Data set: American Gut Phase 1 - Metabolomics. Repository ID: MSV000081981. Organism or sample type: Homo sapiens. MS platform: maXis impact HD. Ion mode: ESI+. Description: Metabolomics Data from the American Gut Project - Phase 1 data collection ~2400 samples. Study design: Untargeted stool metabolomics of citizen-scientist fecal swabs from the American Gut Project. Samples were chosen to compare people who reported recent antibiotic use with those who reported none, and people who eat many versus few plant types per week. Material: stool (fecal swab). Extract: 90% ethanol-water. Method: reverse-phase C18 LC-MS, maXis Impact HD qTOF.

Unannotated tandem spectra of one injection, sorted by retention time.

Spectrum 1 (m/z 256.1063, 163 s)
138.0369, 13; 146.0416, 25; 147.0376, 20; 159.0578, 12; 160.0446, 15; 161.0652, 17; 168.0584, 20; 177.0426, 17; 183.0755, 34; 204.0686, 15; 205.0160, 22; 225.0913, 17; 239.1433, 13; 256.1070, 100

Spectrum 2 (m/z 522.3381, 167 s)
87.0429, 3; 89.0587, 37; 133.0849, 43; 134.0888, 3; 177.1112, 21; 221.1374, 6; 265.1636, 4; 309.1906, 3; 459.2801, 3; 503.3057, 100; 504.3098, 22; 505.3101, 4; 520.3325, 94; 522.3375, 5

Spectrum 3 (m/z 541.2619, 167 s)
539.2675, 100; 541.2626, 62

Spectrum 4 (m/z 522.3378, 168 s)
87.0431, 4; 89.0586, 44; 133.0848, 49; 134.0873, 3; 177.1111, 22; 221.1366, 6; 265.1645, 4; 415.2531, 3; 459.2766, 3; 503.3060, 100; 504.3082, 22; 505.3124, 5; 520.3325, 94; 522.3350, 4

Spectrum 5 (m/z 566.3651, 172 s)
89.0587, 19; 133.0847, 22; 177.1111, 12; 221.1366, 4; 265.1631, 3; 309.1914, 2; 547.3320, 65; 548.3354, 16; 549.3373, 4; 564.3589, 100; 566.3635, 6

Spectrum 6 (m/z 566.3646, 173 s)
87.0432, 3; 89.0587, 38; 133.0848, 36; 134.0883, 3; 177.1111, 15; 221.1375, 4; 265.1619, 3; 309.1924, 2; 353.2159, 2; 547.3315, 65; 548.3350, 16; 549.3375, 4; 564.3582, 100; 566.3666, 5

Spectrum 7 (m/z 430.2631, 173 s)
87.0423, 100; 89.0594, 21; 103.0748, 7; 133.0871, 18; 219.1200, 7; 263.1443, 8; 263.1648, 8; 264.1162, 11; 298.1243, 7; 413.2376, 80; 414.2415, 22; 415.2458, 9; 428.2243, 7; 430.2580, 52

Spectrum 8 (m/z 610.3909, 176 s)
89.0586, 17; 133.0850, 22; 177.1115, 10; 221.1364, 3; 265.1619, 2; 591.3591, 46; 592.3619, 12; 593.3632, 2; 608.3854, 100; 610.3904, 6

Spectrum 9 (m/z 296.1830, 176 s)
80.0521, 12; 87.0419, 6; 89.0584, 100; 90.0607, 4; 102.0667, 21; 124.0794, 22; 133.0844, 79; 134.0888, 7; 146.0927, 20; 155.0990, 14; 168.1054, 7; 177.1110, 36; 178.1160, 4; 221.1378, 10

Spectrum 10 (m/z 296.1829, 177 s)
80.0539, 15; 89.0588, 100; 102.0668, 27; 111.0717, 5; 124.0799, 31; 133.0844, 84; 134.0881, 7; 142.0900, 4; 146.0929, 15; 155.0985, 30; 164.1009, 6; 177.1118, 31; 199.1279, 9; 221.1369, 4

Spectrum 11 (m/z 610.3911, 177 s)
87.0429, 3; 89.0588, 24; 133.0849, 26; 177.1113, 11; 221.1373, 3; 591.3593, 44; 592.3621, 11; 593.3635, 3; 608.3857, 100; 610.3903, 6

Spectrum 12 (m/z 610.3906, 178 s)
89.0587, 26; 133.0849, 29; 134.0875, 2; 177.1111, 12; 221.1373, 3; 591.3579, 46; 592.3617, 12; 593.3649, 3; 608.3848, 100; 610.3898, 7

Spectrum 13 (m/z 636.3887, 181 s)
87.0422, 13; 89.0587, 92; 131.0693, 8; 133.0848, 100; 134.0878, 7; 175.0958, 7; 177.1109, 57; 221.1370, 22; 265.1639, 12; 309.1914, 9; 353.2128, 8; 397.2434, 8; 591.3565, 6; 636.3874, 51

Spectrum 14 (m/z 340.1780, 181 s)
89.0574, 1; 90.0624, 1; 144.0761, 1; 163.0250, 1; 173.0711, 1; 188.1035, 1; 207.0561, 1; 303.1491, 1; 329.6913, 1; 337.1737, 1; 337.6708, 1; 338.1712, 5; 338.6747, 1; 340.1778, 100

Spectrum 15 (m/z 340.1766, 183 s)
91.0618, 1; 103.0398, 1; 111.0522, 1; 133.0839, 2; 144.0765, 1; 155.0668, 1; 201.0066, 1; 228.1401, 1; 251.0973, 1; 325.1845, 1; 329.6920, 2; 338.1675, 1; 338.2282, 1; 340.1768, 100

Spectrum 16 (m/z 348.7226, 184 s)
80.0533, 6; 89.0587, 100; 102.0667, 13; 124.0805, 7; 133.0852, 76; 134.0880, 6; 144.0757, 21; 155.0992, 13; 166.0894, 14; 177.1106, 53; 188.1027, 12; 199.1234, 12; 221.1378, 22; 340.2099, 9

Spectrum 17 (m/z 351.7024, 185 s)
89.0587, 100; 122.0645, 5; 133.0846, 62; 134.0857, 5; 144.0756, 58; 166.0892, 61; 175.0936, 4; 177.1111, 32; 178.1116, 5; 188.1025, 28; 210.1153, 10; 221.1393, 7; 232.1326, 4; 283.1742, 7

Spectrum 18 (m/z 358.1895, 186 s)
89.0579, 100; 103.0396, 23; 133.0853, 71; 144.0742, 17; 166.0890, 50; 173.0788, 10; 177.1101, 28; 188.1033, 29; 195.0907, 9; 210.1146, 9; 221.1371, 12; 340.2124, 18; 351.2007, 25; 351.6972, 14

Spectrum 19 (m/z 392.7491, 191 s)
89.0585, 100; 90.0623, 14; 102.0661, 13; 124.0795, 21; 133.0842, 93; 144.0767, 14; 155.0968, 11; 166.0911, 22; 177.1129, 57; 188.1000, 10; 221.1389, 31; 243.1494, 10; 384.2374, 15; 391.1946, 79

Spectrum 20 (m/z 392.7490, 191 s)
80.0538, 9; 89.0582, 100; 102.0663, 10; 133.0843, 88; 155.0968, 21; 166.0894, 13; 177.1105, 63; 188.1020, 9; 199.1229, 14; 221.1365, 17; 243.1502, 11; 265.1655, 9; 384.2351, 11; 391.1945, 10

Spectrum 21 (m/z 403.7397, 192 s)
89.0581, 100; 133.0845, 70; 134.0881, 11; 144.0758, 30; 166.0894, 42; 177.1120, 36; 188.1021, 54; 210.1152, 26; 221.1372, 19; 232.1289, 25; 254.1417, 17; 384.2385, 13; 395.2274, 48; 395.7242, 8

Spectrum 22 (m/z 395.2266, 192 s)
89.0585, 100; 90.0611, 6; 133.0851, 76; 144.0773, 47; 155.0998, 6; 166.0915, 35; 177.1123, 48; 188.1019, 29; 199.1225, 12; 210.1163, 26; 221.1378, 15; 232.1310, 6; 384.2287, 6; 395.2252, 6

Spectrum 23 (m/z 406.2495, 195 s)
80.0532, 9; 89.0584, 100; 90.0617, 6; 102.0672, 18; 124.0797, 15; 131.0689, 11; 133.0852, 99; 146.0934, 13; 155.0985, 28; 164.1021, 6; 168.1058, 10; 177.1111, 45; 199.1263, 13; 221.1376, 13

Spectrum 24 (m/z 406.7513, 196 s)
80.0538, 8; 87.0421, 8; 89.0585, 100; 102.0671, 17; 107.0709, 6; 117.0884, 8; 124.0781, 27; 133.0841, 88; 146.0927, 17; 155.0981, 27; 177.1099, 54; 199.1214, 11; 221.1363, 15; 322.0778, 6

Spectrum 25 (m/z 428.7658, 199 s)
80.0548, 17; 87.0424, 15; 89.0576, 93; 90.0616, 19; 102.0665, 18; 124.0825, 14; 133.0851, 100; 146.0928, 29; 155.0982, 57; 156.1012, 13; 168.1083, 12; 177.1097, 55; 199.1259, 16; 221.1374, 21

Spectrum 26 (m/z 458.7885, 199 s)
87.0422, 10; 89.0580, 61; 124.0786, 7; 133.0851, 71; 144.0763, 10; 155.0978, 8; 164.1028, 7; 166.0893, 17; 177.1112, 44; 188.1040, 16; 199.1277, 10; 210.1178, 7; 221.1348, 20; 457.2336, 100

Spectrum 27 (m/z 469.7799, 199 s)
89.0585, 100; 133.0844, 92; 144.0772, 21; 166.0901, 25; 177.1103, 37; 188.1002, 35; 210.1139, 15; 221.1360, 17; 232.1285, 34; 254.1382, 19; 276.1602, 12; 461.2679, 60; 461.7673, 17; 469.7826, 26

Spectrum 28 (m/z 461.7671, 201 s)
87.0447, 8; 89.0588, 100; 102.0662, 11; 117.0898, 8; 133.0852, 64; 144.0768, 21; 155.0986, 9; 166.0881, 54; 177.1122, 28; 178.1161, 6; 188.1031, 23; 210.1166, 18; 221.1400, 24; 232.1257, 12

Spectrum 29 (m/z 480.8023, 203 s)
89.0586, 85; 133.0847, 100; 144.0755, 18; 155.0978, 11; 166.0880, 21; 177.1105, 66; 188.1019, 27; 199.1240, 14; 210.1156, 11; 221.1372, 26; 232.1289, 12; 243.1525, 11; 265.1664, 10; 479.2473, 42

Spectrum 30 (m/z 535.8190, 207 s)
89.0586, 100; 133.0852, 94; 144.0775, 22; 166.0888, 33; 177.1110, 57; 188.1043, 33; 210.1132, 39; 221.1386, 22; 254.1400, 32; 276.1550, 22; 524.8296, 29; 527.3079, 94; 527.8093, 43; 535.8186, 87

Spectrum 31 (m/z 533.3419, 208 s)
89.0593, 98; 133.0848, 100; 166.0894, 21; 177.1115, 68; 188.1032, 44; 199.1232, 20; 210.1146, 31; 232.1273, 21; 254.1398, 34; 516.3179, 25; 524.8295, 49; 527.3036, 79; 527.8091, 37; 531.2880, 34

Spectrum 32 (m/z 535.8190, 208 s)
89.0585, 100; 133.0843, 78; 144.0765, 28; 166.0871, 22; 177.1118, 52; 188.1017, 31; 210.1152, 32; 232.1290, 31; 254.1427, 19; 524.8283, 41; 525.3278, 20; 527.3042, 54; 527.8087, 45; 535.8153, 62

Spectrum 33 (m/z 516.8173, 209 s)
80.0536, 10; 87.0423, 19; 89.0585, 90; 124.0797, 24; 133.0847, 100; 146.0933, 10; 155.0974, 25; 175.0940, 11; 177.1114, 64; 178.1146, 12; 199.1230, 17; 221.1362, 24; 243.1533, 13; 265.1678, 9

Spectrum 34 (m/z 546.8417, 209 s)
89.0591, 70; 133.0850, 100; 144.0759, 12; 166.0890, 13; 177.1117, 50; 188.1018, 24; 199.1240, 9; 210.1143, 16; 221.1377, 26; 232.1265, 12; 243.1505, 15; 254.1417, 10; 545.2854, 72; 546.8453, 10

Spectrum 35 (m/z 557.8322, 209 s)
89.0579, 95; 133.0858, 85; 144.0767, 14; 166.0906, 17; 177.1121, 42; 188.1029, 23; 210.1149, 19; 221.1382, 20; 232.1273, 22; 546.8376, 29; 547.3424, 18; 549.3194, 100; 549.8244, 43; 557.8325, 84

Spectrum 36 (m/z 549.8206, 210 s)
89.0588, 88; 133.0852, 100; 144.0773, 13; 166.0894, 42; 177.1120, 37; 188.1037, 26; 199.1250, 19; 210.1146, 19; 221.1374, 14; 232.1284, 21; 254.1438, 16; 265.1612, 16; 547.3408, 10; 549.8199, 11

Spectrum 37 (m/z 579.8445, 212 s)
89.0583, 68; 133.0842, 82; 144.0757, 29; 177.1102, 32; 188.0997, 17; 210.1163, 21; 254.1418, 14; 568.8538, 17; 569.3607, 23; 571.3336, 71; 571.8343, 33; 577.3619, 15; 577.8671, 19; 579.8456, 100

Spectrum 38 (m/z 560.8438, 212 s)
80.0541, 7; 89.0587, 90; 102.0670, 8; 124.0804, 12; 133.0845, 100; 155.0974, 29; 175.0952, 6; 177.1105, 79; 199.1240, 39; 221.1361, 24; 243.1511, 21; 265.1650, 7; 309.1887, 6; 353.2140, 6

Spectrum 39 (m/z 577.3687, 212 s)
89.0577, 76; 133.0848, 100; 144.0770, 32; 177.1102, 34; 188.1027, 16; 221.1388, 33; 254.1434, 18; 265.1604, 15; 276.1570, 22; 568.8534, 46; 569.3583, 30; 571.3298, 69; 575.3069, 19; 577.3692, 44

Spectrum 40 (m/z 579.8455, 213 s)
89.0582, 73; 133.0844, 100; 144.0779, 13; 166.0947, 12; 177.1107, 88; 188.1035, 24; 199.1252, 24; 221.1406, 29; 276.1553, 20; 569.3600, 19; 571.3315, 35; 571.8354, 24; 577.3652, 14; 579.8484, 56

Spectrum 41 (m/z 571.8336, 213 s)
87.0416, 12; 89.0589, 100; 102.0665, 17; 133.0844, 100; 144.0739, 21; 155.0975, 12; 166.0912, 28; 177.1116, 73; 188.1055, 18; 210.1186, 22; 221.1397, 33; 243.1516, 16; 254.1423, 28; 283.1768, 12

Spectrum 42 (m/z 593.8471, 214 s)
87.0416, 20; 89.0583, 98; 124.0802, 15; 133.0847, 100; 166.0894, 19; 177.1113, 48; 188.1019, 36; 210.1156, 18; 221.1389, 21; 232.1264, 15; 243.1512, 14; 254.1408, 19; 265.1620, 14; 593.8533, 18

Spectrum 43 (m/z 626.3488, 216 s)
89.0587, 14; 133.0845, 18; 144.0774, 10; 166.0881, 6; 177.1143, 10; 541.0093, 8; 615.3573, 11; 615.8599, 13; 622.0287, 8; 623.0309, 100; 623.8706, 49; 624.0313, 31; 624.3749, 35; 626.3517, 97

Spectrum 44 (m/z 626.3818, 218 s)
89.0586, 23; 102.0674, 7; 124.0795, 7; 133.0852, 38; 146.0936, 5; 177.1116, 25; 199.1253, 6; 221.1374, 11; 243.1527, 6; 265.1622, 7; 541.0049, 7; 623.0323, 100; 623.8666, 8; 624.0372, 28

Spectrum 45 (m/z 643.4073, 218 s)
89.0580, 69; 117.0876, 12; 124.0812, 20; 133.0845, 100; 177.1108, 49; 221.1349, 14; 232.1302, 19; 634.8964, 37; 635.4047, 31; 635.9032, 14; 637.3725, 50; 637.8812, 20; 640.3399, 16; 643.4082, 63

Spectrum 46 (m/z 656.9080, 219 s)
87.0419, 14; 89.0582, 83; 124.0800, 11; 133.0842, 100; 166.0906, 17; 177.1109, 57; 210.1151, 14; 221.1366, 31; 232.1279, 20; 265.1645, 18; 653.3802, 13; 653.8616, 13; 655.3517, 39; 656.9002, 49

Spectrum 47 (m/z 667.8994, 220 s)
87.0463, 18; 89.0593, 79; 133.0846, 86; 144.0788, 20; 177.1109, 80; 221.1372, 36; 254.1428, 24; 265.1656, 18; 656.9238, 25; 657.4072, 20; 659.3874, 38; 665.4102, 34; 665.9202, 47; 667.8954, 100

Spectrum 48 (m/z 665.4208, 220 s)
89.0585, 99; 102.0668, 23; 103.0364, 23; 124.0810, 19; 133.0837, 81; 144.0733, 33; 177.1108, 48; 221.1374, 25; 232.1260, 26; 309.1807, 22; 656.9090, 17; 657.3986, 18; 659.3771, 37; 665.4287, 100

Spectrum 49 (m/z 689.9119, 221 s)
87.0414, 16; 89.0584, 75; 133.0844, 73; 144.0761, 18; 177.1106, 28; 188.0968, 14; 221.1382, 14; 678.9191, 49; 679.4196, 19; 681.3981, 34; 681.8973, 18; 687.4355, 59; 687.9370, 32; 689.9165, 100

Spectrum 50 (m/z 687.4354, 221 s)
87.0420, 17; 89.0577, 74; 133.0847, 85; 134.0845, 12; 141.0850, 13; 144.0740, 21; 177.1085, 26; 221.1368, 42; 678.9167, 42; 679.4224, 53; 681.3956, 38; 681.4571, 13; 681.8987, 27; 687.4351, 100

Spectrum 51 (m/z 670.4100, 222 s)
87.0407, 16; 89.0585, 45; 131.0696, 13; 133.0832, 100; 134.0886, 13; 177.1116, 52; 188.1069, 12; 199.1270, 16; 221.1404, 29; 243.1481, 13; 263.1443, 12; 265.1682, 15; 667.8981, 19; 668.3948, 11

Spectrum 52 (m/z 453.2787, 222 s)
80.0524, 31; 87.0409, 18; 89.0584, 69; 124.0782, 28; 133.0839, 73; 146.0934, 17; 155.0992, 40; 166.0889, 22; 177.1108, 26; 199.1252, 30; 215.1279, 100; 216.1280, 24; 221.1373, 30; 435.2608, 25

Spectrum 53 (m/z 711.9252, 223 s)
89.0579, 61; 133.0850, 37; 134.0871, 12; 175.0932, 12; 177.1122, 33; 221.1398, 29; 700.9274, 19; 701.4399, 19; 703.4052, 24; 703.9094, 22; 709.4454, 69; 709.9469, 23; 710.3690, 12; 711.9237, 100

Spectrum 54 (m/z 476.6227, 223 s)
80.0534, 17; 87.0420, 12; 89.0581, 87; 102.0665, 27; 124.0798, 27; 133.0843, 100; 146.0945, 14; 155.0976, 28; 177.1116, 78; 188.0997, 10; 199.1266, 11; 210.1155, 7; 221.1383, 19; 265.1633, 8

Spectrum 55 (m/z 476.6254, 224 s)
80.0536, 25; 89.0589, 100; 102.0665, 23; 107.0683, 7; 124.0795, 41; 133.0843, 94; 146.0933, 8; 155.0989, 23; 168.1063, 11; 177.1113, 61; 188.1024, 12; 199.1256, 18; 221.1367, 19; 265.1668, 9

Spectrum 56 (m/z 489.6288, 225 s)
80.0538, 11; 87.0421, 12; 89.0584, 100; 102.0664, 27; 124.0791, 33; 133.0850, 96; 146.0920, 17; 155.0983, 35; 166.0877, 16; 177.1117, 62; 188.1016, 20; 199.1237, 11; 221.1356, 34; 265.1643, 11

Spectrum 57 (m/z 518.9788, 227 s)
89.0583, 100; 90.0621, 13; 102.0671, 16; 124.0799, 20; 133.0840, 82; 144.0769, 29; 166.0882, 52; 177.1126, 55; 188.1023, 29; 199.1244, 16; 221.1139, 10; 221.1384, 28; 232.1285, 12; 287.1455, 10

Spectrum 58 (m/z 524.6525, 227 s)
80.0542, 13; 89.0582, 74; 102.0677, 18; 124.0787, 16; 133.0848, 100; 144.0786, 31; 155.0936, 13; 166.0866, 27; 177.1120, 92; 215.1277, 13; 221.1181, 14; 221.1405, 19; 232.1285, 17; 276.1546, 15

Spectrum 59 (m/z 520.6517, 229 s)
87.0422, 16; 89.0589, 94; 102.0656, 27; 111.0716, 8; 124.0802, 25; 133.0847, 100; 146.0937, 12; 155.0977, 30; 168.1051, 14; 175.0985, 8; 177.1113, 65; 188.1006, 9; 199.1234, 20; 221.1333, 20

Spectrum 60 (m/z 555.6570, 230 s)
89.0589, 95; 124.0798, 16; 133.0842, 100; 134.0892, 15; 144.0757, 15; 166.0896, 24; 177.1098, 47; 188.1019, 24; 199.1225, 14; 215.1219, 54; 221.1391, 24; 523.3111, 13; 541.3232, 16; 549.9854, 11

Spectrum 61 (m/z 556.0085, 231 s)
87.0418, 15; 89.0585, 71; 102.0671, 40; 124.0791, 20; 133.0847, 100; 155.0969, 15; 177.1126, 93; 178.1126, 16; 188.1023, 19; 199.1212, 15; 210.1130, 20; 215.1268, 32; 221.1376, 29; 254.1402, 21

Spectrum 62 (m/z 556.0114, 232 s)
87.0460, 22; 89.0581, 76; 117.0934, 11; 124.0791, 19; 133.0846, 100; 144.0781, 12; 146.0932, 18; 155.0987, 26; 177.1112, 52; 221.1368, 40; 254.1423, 11; 265.1514, 14; 301.8437, 12; 353.2213, 15

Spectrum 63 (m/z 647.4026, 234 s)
89.0575, 17; 133.0871, 7; 177.1102, 6; 197.1168, 6; 215.1269, 100; 216.1317, 10; 221.1355, 6; 259.1531, 14; 303.1804, 12; 347.1989, 9; 611.3688, 12; 612.3679, 7; 629.3758, 11; 647.4032, 36

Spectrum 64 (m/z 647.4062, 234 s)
89.0607, 9; 133.0843, 9; 177.1127, 5; 215.1265, 100; 216.1304, 8; 241.1417, 5; 259.1538, 18; 303.1808, 16; 391.2324, 6; 611.3641, 13; 629.3672, 17; 630.3720, 5; 631.3859, 4; 647.3980, 25

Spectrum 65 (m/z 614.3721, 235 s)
80.0524, 26; 87.0456, 23; 89.0590, 71; 133.0845, 100; 144.0766, 26; 177.1137, 83; 188.1036, 24; 199.1246, 31; 210.1145, 31; 219.1215, 29; 221.1355, 35; 243.1518, 57; 265.1625, 26; 609.0321, 30

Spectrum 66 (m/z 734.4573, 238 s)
89.0570, 11; 133.0843, 5; 169.1178, 4; 177.1121, 9; 215.1281, 76; 241.1419, 5; 254.1466, 4; 259.1555, 18; 260.1576, 6; 303.1780, 7; 347.2063, 4; 672.8287, 4; 717.4227, 8; 734.4538, 100

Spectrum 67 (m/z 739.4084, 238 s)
133.0836, 3; 215.1271, 8; 216.1271, 2; 217.1266, 2; 308.1620, 1; 309.1486, 2; 478.6681, 1; 597.7859, 1; 735.4594, 4; 736.4590, 8; 736.9442, 2; 737.3492, 2; 737.4278, 2; 739.4109, 100

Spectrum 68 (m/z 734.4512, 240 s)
151.1097, 15; 177.1085, 13; 185.1178, 10; 215.1267, 100; 216.1321, 21; 259.1622, 11; 303.1833, 25; 347.2072, 11; 449.0651, 10; 586.0861, 11; 659.8685, 12; 728.7579, 13; 732.4846, 14; 734.4583, 78

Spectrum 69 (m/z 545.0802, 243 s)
80.0542, 38; 87.0385, 14; 89.0580, 100; 102.0657, 28; 111.0738, 18; 124.0809, 59; 133.0843, 93; 146.0934, 36; 155.0973, 48; 175.0904, 15; 177.1111, 60; 199.1286, 91; 200.1308, 19; 243.1530, 17

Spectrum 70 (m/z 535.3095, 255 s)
89.0586, 2; 111.0821, 2; 115.0706, 2; 133.0861, 4; 144.1071, 2; 177.1105, 3; 197.7675, 2; 399.3267, 4; 400.3316, 2; 415.3284, 2; 417.3357, 3; 479.2658, 2; 497.2834, 3; 535.3104, 100

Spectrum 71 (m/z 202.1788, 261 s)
156.1673, 13; 158.9778, 6; 174.1857, 58; 182.9637, 7; 184.0950, 7; 184.1665, 31; 184.2055, 7; 185.2045, 7; 202.1769, 100

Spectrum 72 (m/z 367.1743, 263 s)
79.0549, 5; 145.0988, 6; 165.0894, 7; 179.0640, 5; 205.0948, 5; 222.9533, 5; 225.1487, 6; 251.0832, 6; 307.1461, 10; 308.1899, 5; 309.1731, 5; 325.1792, 5; 328.8702, 5; 367.1733, 100

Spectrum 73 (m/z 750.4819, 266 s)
89.0597, 40; 133.0844, 31; 143.1055, 100; 144.1120, 11; 146.0921, 11; 277.1360, 15; 368.1960, 12; 470.7941, 16; 603.7382, 10; 613.4808, 11; 637.3818, 14; 748.2727, 20; 748.4309, 19; 750.4907, 82

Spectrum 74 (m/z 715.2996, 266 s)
89.0618, 20; 171.1179, 20; 178.1205, 15; 297.1247, 47; 298.1195, 14; 443.2188, 20; 453.7090, 15; 583.2513, 100; 584.2612, 84; 585.2575, 19; 701.3776, 16; 711.4156, 46; 712.4252, 41; 715.2923, 81

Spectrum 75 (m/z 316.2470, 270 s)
85.0255, 23; 93.0659, 10; 99.0789, 11; 107.0874, 8; 123.1092, 8; 133.0965, 8; 134.1006, 9; 161.0655, 17; 162.9836, 8; 237.1843, 9; 255.1627, 10; 257.1700, 12; 314.2357, 24; 316.2507, 100

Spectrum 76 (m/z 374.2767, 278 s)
145.1002, 5; 159.1162, 5; 171.1158, 3; 185.1308, 3; 199.1465, 5; 213.1623, 6; 227.1785, 4; 239.1783, 8; 245.1525, 9; 254.2013, 5; 337.2517, 7; 355.2625, 100; 356.2660, 28; 374.2763, 9

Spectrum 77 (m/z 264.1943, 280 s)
93.0695, 8; 103.0513, 9; 121.0631, 100; 122.0668, 12; 127.1079, 5; 138.0897, 68; 141.0555, 6; 170.0833, 5; 196.1079, 5; 215.1281, 9; 217.0769, 6; 224.1233, 36; 242.1325, 21; 264.1973, 61

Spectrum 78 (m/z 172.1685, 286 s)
83.0822, 7; 88.0720, 18; 100.0746, 9; 110.0984, 5; 129.9776, 6; 131.9316, 12; 172.1707, 100

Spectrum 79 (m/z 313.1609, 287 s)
133.1020, 7; 147.1147, 6; 171.0058, 7; 177.1364, 7; 187.1323, 6; 199.0587, 7; 201.0910, 6; 237.1839, 7; 246.1484, 8; 253.2172, 6; 255.0807, 7; 255.1620, 12; 311.1829, 9; 313.1604, 100

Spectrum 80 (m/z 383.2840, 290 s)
171.1372, 100; 172.1394, 14; 365.2523, 11

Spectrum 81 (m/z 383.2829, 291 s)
171.1371, 100; 172.1398, 14; 365.2526, 12; 366.2584, 2

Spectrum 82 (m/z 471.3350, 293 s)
89.0585, 3; 133.0856, 4; 171.1371, 100; 172.1407, 9; 453.3057, 18; 454.3082, 5; 471.3354, 3

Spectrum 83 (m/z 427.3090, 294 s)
89.0579, 3; 133.0811, 2; 171.1370, 100; 172.1400, 11; 409.2794, 18; 410.2784, 4

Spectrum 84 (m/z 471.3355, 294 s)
89.0587, 2; 133.0851, 3; 171.1371, 100; 172.1403, 9; 453.3059, 18; 454.3102, 5; 471.3358, 4

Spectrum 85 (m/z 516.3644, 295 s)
89.0585, 3; 133.0854, 4; 171.1372, 100; 172.1405, 10; 177.1110, 2; 497.3321, 18; 498.3355, 5; 514.3579, 25

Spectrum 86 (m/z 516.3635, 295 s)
89.0583, 4; 133.0849, 5; 171.1372, 100; 172.1408, 11; 177.1121, 2; 497.3321, 20; 498.3370, 5; 514.3578, 23

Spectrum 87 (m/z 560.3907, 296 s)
89.0585, 4; 133.0842, 6; 171.1369, 100; 172.1407, 12; 177.1107, 2; 541.3583, 19; 542.3594, 5; 558.3845, 43; 560.3918, 3

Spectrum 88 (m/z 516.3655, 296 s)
89.0587, 5; 133.0853, 5; 171.1371, 100; 172.1400, 10; 177.1114, 3; 497.3319, 23; 498.3365, 4; 514.3588, 24

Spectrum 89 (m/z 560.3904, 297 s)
89.0583, 4; 133.0849, 6; 171.1369, 100; 172.1404, 11; 177.1108, 3; 541.3575, 21; 542.3602, 5; 558.3845, 40; 560.3877, 3

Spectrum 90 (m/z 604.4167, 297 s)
89.0583, 5; 133.0851, 6; 171.1371, 100; 172.1405, 11; 177.1100, 3; 585.3840, 16; 586.3876, 4; 602.4118, 51; 604.4154, 3

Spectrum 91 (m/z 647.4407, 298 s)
89.0590, 5; 133.0846, 7; 171.1372, 100; 172.1407, 13; 177.1114, 4; 629.4105, 21; 630.4165, 8; 647.4414, 31
